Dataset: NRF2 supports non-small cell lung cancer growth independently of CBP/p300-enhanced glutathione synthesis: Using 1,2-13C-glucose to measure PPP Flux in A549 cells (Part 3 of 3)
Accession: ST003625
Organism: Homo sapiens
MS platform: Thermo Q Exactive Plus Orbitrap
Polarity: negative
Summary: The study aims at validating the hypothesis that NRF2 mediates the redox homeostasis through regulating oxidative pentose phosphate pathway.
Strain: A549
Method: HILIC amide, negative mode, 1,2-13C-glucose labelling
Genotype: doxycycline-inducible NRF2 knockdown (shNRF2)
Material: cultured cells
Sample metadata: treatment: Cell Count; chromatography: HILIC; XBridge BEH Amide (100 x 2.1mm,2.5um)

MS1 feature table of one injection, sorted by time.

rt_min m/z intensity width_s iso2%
7.05 88.039 2.4e6 3 -
7.06 203.029 6.1e5 30 -
7.06 189.007 4.6e5 24 -
7.06 379.004 4.6e5 24 -
7.07 134.046 1.7e6 3 -
7.07 202.026 3.9e6 28 -
7.07 127.000 1.4e6 3 -
7.08 112.051 9.9e5 2 -
7.08 61.987 5.0e6 1 -
7.08 343.038 9.1e5 19 25
7.08 203.023 4.8e6 31 -
7.08 114.055 9.8e5 2 -
7.09 187.009 2.9e6 31 -
7.09 96.968 2.3e6 2 -
7.09 82.953 3.3e6 4 -
7.10 96.968 2.2e6 2 -
7.13 61.987 5.1e6 1 -
7.13 127.000 1.3e6 3 -
7.13 112.051 1.1e6 5 -
7.15 61.987 5.1e6 2 -
7.16 283.029 1.2e6 53 -
7.16 119.034 3.9e5 6 -
7.16 96.968 2.3e6 3 -
7.16 112.051 1.1e6 3 -
7.18 89.023 1.7e6 2 -
7.18 111.019 8.6e5 13 -
7.18 114.055 8.9e5 1 -
7.19 61.987 5.1e6 3 -
7.20 130.086 1.4e6 16 -
7.20 114.055 1.0e6 2 -
7.21 61.017 5.3e6 2 -
7.21 96.968 2.2e6 2 -
7.21 89.023 1.7e6 3 -
7.21 119.034 3.9e5 2 -
7.22 61.017 5.2e6 1 -
7.23 88.039 2.4e6 1 -
7.23 112.051 1.1e6 3 -
7.23 114.055 9.9e5 2 -
7.23 111.019 7.5e5 4 -
7.23 119.034 4.0e5 1 -
7.25 88.039 2.4e6 2 -
7.26 61.017 5.1e6 1 -
7.26 133.013 1.5e6 9 -
7.27 82.953 3.4e6 2 -
7.27 112.051 1.0e6 3 -
7.27 96.968 2.3e6 3 -
7.27 114.055 9.6e5 2 -
7.29 61.987 5.3e6 5 -
7.29 88.039 2.5e6 2 -
7.29 84.950 1.3e6 7 -
7.29 111.019 7.4e5 2 -
7.29 73.028 5.8e5 129 -
7.30 114.055 9.4e5 4 -
7.30 61.987 5.0e6 1 -
7.30 127.000 1.4e6 10 -
7.30 96.968 2.3e6 3 -
7.31 111.019 7.1e5 2 -
7.32 112.051 1.1e6 5 -
7.33 61.987 5.1e6 1 -
7.33 88.039 2.4e6 2 -
7.34 61.987 5.0e6 1 -
7.34 119.034 4.0e5 11 -
7.35 61.017 5.2e6 1 -
7.36 61.987 5.0e6 1 -
7.36 89.023 1.7e6 24 -
7.36 114.055 1.0e6 2 -
7.36 96.968 2.2e6 1 -
7.37 127.000 1.5e6 4 -
7.37 61.987 4.9e6 2 -
7.38 61.017 5.3e6 3 -
7.38 96.968 2.2e6 2 -
7.40 127.000 1.3e6 2 -
7.40 61.017 4.9e6 1 -
7.41 84.950 1.3e6 10 -
7.41 112.051 1.1e6 4 -
7.42 88.039 2.3e6 2 -
7.42 127.000 1.4e6 1 -
7.42 111.019 7.5e5 2 -
7.43 114.055 9.5e5 5 -
7.43 119.034 4.0e5 7 -
7.44 82.953 3.8e6 5 -
7.44 130.086 1.3e6 7 -
7.45 88.039 2.3e6 4 -
7.45 96.968 2.2e6 3 -
7.46 61.987 4.6e6 2 -
7.47 111.019 8.3e5 3 -
7.47 135.020 4.1e5 4 -
7.47 61.017 5.3e6 2 -
7.47 127.000 1.4e6 3 -
7.48 116.071 5.5e5 17 -
7.49 111.019 8.1e5 2 -
7.49 123.901 4.5e5 39 -
7.49 61.017 5.2e6 1 -
7.49 96.968 2.1e6 3 -
7.49 114.055 9.3e5 2 -
7.49 78.958 5.8e5 175 -
7.51 94.979 5.3e5 3 -
7.51 88.039 2.3e6 1 -
7.52 112.050 1.0e6 3 -
7.53 82.953 3.9e6 4 -
7.53 91.030 8.9e5 9 -
7.53 111.019 7.5e5 3 -
7.54 88.039 2.3e6 1 -
7.54 135.020 4.1e5 2 -
7.56 96.968 2.2e6 13 -
7.57 61.987 4.9e6 4 -
7.57 84.950 1.4e6 5 -
7.57 111.019 7.7e5 2 -
7.57 127.000 1.4e6 3 -
7.59 112.050 9.9e5 3 -
7.59 135.020 4.3e5 2 -
7.59 61.017 5.2e6 6 -
7.59 88.039 2.4e6 3 -
7.60 82.953 4.0e6 4 -
7.60 127.000 1.4e6 1 -
7.60 135.020 4.3e5 3 -
7.61 114.055 9.0e5 2 -
7.61 111.019 8.0e5 2 -
7.61 127.000 1.4e6 3 -
7.63 119.034 4.5e5 12 -
7.64 111.019 7.8e5 4 -
7.65 84.950 1.5e6 10 -
7.65 114.055 9.6e5 2 -
7.65 135.020 4.8e5 2 -
7.66 112.051 1.1e6 4 -
7.66 61.017 5.2e6 4 -
7.69 88.039 2.4e6 1 -
7.70 111.019 8.3e5 3 -
7.71 82.953 3.9e6 4 -
7.71 61.017 5.3e6 5 -
7.71 61.987 4.7e6 5 -
7.72 89.023 1.7e6 7 -
7.73 91.030 9.4e5 4 -
7.73 127.000 1.4e6 4 -
7.74 96.968 2.1e6 3 -
7.74 112.051 1.1e6 2 -
7.74 114.055 9.7e5 7 -
7.74 116.927 2.8e6 64 -
7.74 135.020 5.1e5 5 -
7.75 91.030 9.0e5 13 -
7.75 111.019 8.0e5 2 -
7.75 130.086 1.6e6 9 -
7.75 112.050 1.1e6 2 -
7.76 88.039 2.5e6 1 -
7.76 89.023 1.7e6 2 -
7.76 135.020 4.8e5 1 -
7.78 61.987 4.6e6 2 -
7.78 89.023 1.7e6 10 -
7.79 88.039 2.5e6 2 -
7.79 96.968 2.1e6 8 -
7.79 130.086 1.5e6 2 -
7.79 112.050 1.1e6 1 -
7.79 135.020 4.8e5 2 -
7.80 123.901 4.6e5 30 -
7.81 127.000 1.3e6 4 -
7.82 82.953 3.8e6 5 -
7.82 84.950 1.4e6 3 -
7.82 88.039 2.4e6 3 -
7.83 114.055 9.6e5 4 -
7.84 135.020 4.8e5 2 -
7.85 112.051 1.2e6 4 -
7.86 130.086 1.5e6 4 -
7.86 111.019 7.8e5 7 -
7.86 135.020 5.1e5 2 -
7.87 88.039 2.4e6 1 -
7.87 127.000 1.4e6 2 -
7.87 61.987 4.6e6 6 -
7.89 119.034 4.4e5 7 -
7.90 82.953 3.9e6 2 -
7.90 88.039 2.6e6 3 -
7.90 127.000 1.4e6 2 -
7.90 84.950 1.4e6 2 -
7.90 112.051 1.1e6 2 -
7.90 96.968 2.1e6 5 -
7.90 134.017 4.3e5 49 -
7.91 82.953 3.9e6 6 -
7.91 130.086 1.6e6 5 -
7.91 114.055 9.8e5 2 -
7.91 111.019 8.5e5 9 -
7.91 135.020 5.4e5 5 -
7.92 112.050 1.2e6 1 -
7.92 61.017 5.3e6 6 -
7.92 84.950 1.3e6 4 -
7.93 112.984 4.6e5 249 -
7.94 61.987 4.3e6 2 -
7.94 112.051 1.2e6 4 -
7.94 114.055 1.0e6 2 -
7.96 61.987 4.3e6 2 -
7.96 127.000 1.4e6 4 -
7.96 91.030 8.7e5 2 -
7.96 119.034 4.5e5 2 -
7.97 130.086 1.5e6 3 -
7.99 127.000 1.3e6 2 -
7.99 119.034 4.5e5 2 -
8.00 61.987 4.3e6 5 -
8.00 88.039 2.5e6 6 -
8.02 96.968 2.0e6 9 -
8.02 82.953 3.9e6 3 -
8.02 127.000 1.4e6 1 -
8.02 112.050 1.1e6 1 -
8.02 114.055 9.7e5 3 -
8.03 91.030 9.2e5 4 -
8.05 61.017 5.2e6 3 -
8.05 130.086 1.7e6 2 -
8.06 61.987 4.2e6 2 -
8.06 82.953 3.8e6 4 -
8.06 119.034 5.3e5 5 -
8.07 61.017 5.1e6 3 -
8.07 91.030 8.9e5 6 -
8.07 112.050 1.2e6 3 -
8.08 84.950 1.3e6 6 -
8.08 130.086 1.7e6 2 -
8.09 61.017 5.2e6 1 -
8.09 115.003 4.5e5 57 -
8.10 89.023 1.7e6 9 -
8.10 119.034 4.5e5 3 -
8.10 88.039 2.6e6 4 -
8.10 61.987 4.1e6 2 -
8.10 114.055 1.0e6 11 -
8.11 61.017 5.1e6 2 -
8.12 82.953 3.7e6 5 -
8.13 61.987 3.9e6 1 -
8.13 88.039 2.7e6 3 -
8.14 127.000 1.3e6 5 -
8.14 116.071 6.9e5 88 -
8.14 119.034 4.5e5 4 -
8.16 123.901 4.3e5 7 -
8.16 91.030 7.8e5 1 -
8.17 61.987 4.0e6 2 -
8.18 88.039 2.6e6 2 -
8.18 135.020 5.3e5 3 -
8.18 84.950 1.3e6 2 -
8.18 112.050 1.3e6 8 -
8.21 61.987 3.9e6 1 -
8.21 135.020 5.4e5 2 -
8.21 119.034 4.4e5 6 -
8.21 82.953 3.6e6 3 -
8.23 84.950 1.4e6 7 -
8.23 130.086 1.7e6 6 -
8.23 135.020 4.6e5 2 -
8.24 61.017 5.2e6 8 -
8.25 88.039 2.8e6 3 -
8.26 61.017 5.0e6 1 -
8.26 61.987 4.0e6 4 -
8.26 82.953 3.8e6 2 -
8.26 127.000 1.3e6 5 -
8.27 88.039 2.8e6 1 -
8.28 96.968 2.0e6 2 -
8.29 127.000 1.3e6 2 -
8.29 96.968 2.0e6 2 -
8.30 112.051 1.3e6 3 -
8.31 61.987 4.1e6 6 -
8.31 82.953 3.8e6 4 -
8.32 84.950 1.3e6 3 -
8.32 135.020 5.1e5 6 -
8.32 91.030 9.0e5 9 -
8.34 96.968 1.8e6 2 -
8.34 112.050 1.3e6 3 -
8.34 114.055 1.1e6 4 -
8.34 123.901 4.3e5 14 -
8.36 61.017 5.2e6 5 -
8.36 82.953 3.7e6 1 -
8.36 88.039 2.8e6 6 -
8.36 82.953 3.8e6 2 -
8.36 130.086 1.8e6 2 -
8.36 135.020 5.2e5 2 -
8.36 101.023 4.3e5 120 -
8.37 134.046 2.2e6 113 -
8.37 89.023 1.7e6 16 -
8.37 111.019 8.6e5 8 -
8.38 61.017 5.1e6 1 -
8.38 82.953 4.0e6 1 -
8.39 114.055 1.1e6 3 -
8.40 61.987 4.2e6 2 -
8.40 96.968 1.9e6 3 -
8.40 89.023 1.7e6 4 -
8.40 91.030 8.7e5 6 -
8.40 135.020 5.5e5 3 -
8.42 88.039 2.7e6 2 -
8.42 119.034 4.5e5 5 -
8.43 82.953 4.2e6 2 -
8.43 130.086 1.7e6 5 -
8.43 127.000 1.3e6 5 -
8.43 121.028 5.1e5 38 -
8.43 61.987 4.2e6 2 -
8.43 111.019 8.8e5 3 -
8.44 61.987 4.0e6 2 -
8.44 135.020 5.0e5 3 -
8.46 114.055 1.1e6 8 -
8.46 111.019 8.6e5 3 -
8.47 88.039 2.7e6 4 -
8.47 96.968 1.9e6 7 -
8.48 82.953 3.9e6 3 -
8.48 112.051 1.2e6 6 -
8.49 84.950 1.4e6 1 -
8.51 61.987 4.2e6 6 -
8.52 88.039 2.6e6 2 -
8.52 112.051 1.2e6 3 -
8.52 123.901 4.5e5 63 -
8.53 82.953 4.1e6 4 -
8.54 61.017 5.1e6 2 -
8.54 127.000 1.3e6 9 -
8.55 111.019 8.7e5 4 -
8.55 84.950 1.4e6 5 -
8.56 115.003 4.5e5 28 -
8.57 130.086 1.6e6 8 -
8.58 114.055 9.8e5 2 -
8.58 111.019 8.9e5 2 -
8.58 61.017 5.1e6 1 -
8.60 96.968 1.9e6 4 -
8.60 84.950 1.4e6 4 -
8.60 112.051 1.2e6 2 -
8.60 119.034 4.5e5 7 -
8.62 127.000 1.2e6 2 -
8.63 61.017 5.0e6 2 -
8.63 88.039 2.5e6 1 -
8.63 114.055 1.0e6 4 -
8.64 96.968 2.0e6 3 -
8.64 111.019 9.4e5 4 -
8.65 135.020 5.6e5 8 -
8.65 112.050 1.1e6 1 -
8.66 88.039 2.5e6 3 -
8.66 119.034 4.2e5 1 -
8.67 61.987 4.0e6 1 -
8.67 82.953 3.9e6 2 -
8.67 96.968 1.9e6 4 -
8.67 127.000 1.3e6 14 -
8.68 119.034 3.9e5 1 -
8.68 114.055 1.0e6 2 -
8.69 61.017 5.3e6 3 -
8.69 61.987 4.2e6 1 -
8.69 112.051 1.1e6 3 -
8.70 135.020 4.6e5 1 -
8.71 61.017 5.2e6 2 -
8.71 89.023 1.7e6 19 -
8.71 61.987 4.2e6 4 -
8.71 114.055 1.1e6 3 -
8.72 88.039 2.6e6 2 -
8.73 135.020 5.1e5 2 -
8.75 61.017 5.0e6 1 -
8.75 96.968 1.8e6 3 -
8.75 114.055 9.7e5 2 -
8.76 135.020 4.9e5 2 -
8.77 88.039 2.4e6 3 -
8.78 82.953 4.1e6 6 -
8.78 88.039 2.5e6 1 -
8.78 116.927 2.4e6 2 -
8.78 112.051 1.1e6 4 -
8.79 111.019 9.2e5 2 -
8.79 96.968 1.8e6 2 -
8.83 61.987 3.9e6 3 -
8.83 116.927 2.3e6 10 -
8.83 96.968 1.9e6 2 -
8.84 96.968 1.8e6 1 -
8.84 130.086 1.5e6 13 -
8.84 91.030 9.3e5 13 -
8.85 61.017 5.2e6 2 -
8.85 89.023 1.8e6 10 -
8.85 84.950 1.6e6 14 -
8.85 111.019 9.4e5 8 -
8.85 135.020 5.3e5 3 -
8.85 119.034 4.5e5 10 -
8.86 61.017 5.2e6 5 -
8.87 115.003 4.4e5 9 -
8.87 61.017 5.0e6 2 -
8.87 84.950 1.4e6 3 -
8.88 127.000 1.3e6 1 -
8.88 119.034 4.3e5 5 -
8.89 82.953 3.8e6 2 -
8.89 96.968 1.7e6 2 -
8.89 130.086 1.4e6 5 -
8.90 61.017 5.2e6 1 -
8.91 96.968 1.8e6 2 -
8.93 61.017 5.2e6 2 -
8.93 114.055 9.6e5 1 -
8.93 135.020 5.7e5 8 -
8.94 112.051 1.1e6 5 -
8.94 96.968 1.8e6 1 -
8.94 130.086 1.4e6 3 -
8.95 82.953 3.9e6 4 -
8.96 88.039 2.5e6 4 -
8.96 61.987 4.0e6 8 -
8.98 127.000 1.3e6 2 -
8.98 84.950 1.4e6 3 -
8.99 116.927 2.3e6 3 -
8.99 114.055 1.0e6 3 -
9.00 88.039 2.5e6 3 -
9.01 96.968 1.8e6 4 -
9.01 127.000 1.2e6 8 -
9.01 111.019 9.4e5 7 -
9.02 61.017 5.2e6 1 -
9.02 130.086 1.3e6 12 -
9.02 112.051 1.0e6 5 -
9.03 88.039 2.4e6 3 -
9.04 116.927 2.1e6 3 -
9.05 61.017 5.3e6 4 -
9.05 96.968 1.7e6 2 -
9.05 111.019 9.1e5 1 -
9.05 135.020 5.9e5 8 -
9.07 61.017 5.0e6 1 -
